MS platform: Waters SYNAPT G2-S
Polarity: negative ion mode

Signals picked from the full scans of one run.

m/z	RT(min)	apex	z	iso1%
196.987	1.19	3.6e2	-	-
199.002	1.19	3.6e2	-	-
288.108	1.19	3.0e2	-	-
124.040	1.19	2.9e2	-	-
260.023	1.20	4.2e3	-	-
218.066	1.20	3.7e3	-	-
301.056	1.20	2.6e3	-	-
170.046	1.20	1.9e3	-	-
403.100	1.20	1.9e3	-	-
329.052	1.20	1.6e3	-	-
271.082	1.20	1.4e3	-	-
418.969	1.20	1.2e3	-	-
272.078	1.20	1.2e3	-	-
317.089	1.20	1.2e3	-	-
175.061	1.20	7.7e2	-	-
295.043	1.20	7.4e2	-	-
254.067	1.20	6.6e2	-	-
264.054	1.20	5.7e2	-	-
227.056	1.20	4.8e2	-	-
168.031	1.20	4.5e2	-	-
319.067	1.22	4.3e3	-	-
170.082	1.22	1.3e3	-	-
223.109	1.22	1.2e3	-	-
261.056	1.22	6.7e2	-	-
279.018	1.22	6.5e2	-	-
226.036	1.22	6.3e2	-	-
647.142	1.22	5.5e2	-	-
341.109	1.22	4.7e2	-	-
551.065	1.22	4.7e2	-	-
126.056	1.22	4.5e2	-	-
276.108	1.22	3.9e2	-	-
363.089	1.22	3.9e2	-	-
162.022	1.24	4.3e3	-	-
222.992	1.24	4.0e3	-	-
172.061	1.24	2.2e3	-	-
191.056	1.24	1.3e3	-	-
257.077	1.24	1.3e3	-	-
250.004	1.24	1.2e3	-	-
338.051	1.24	9.9e2	-	-
230.067	1.24	9.7e2	-	-
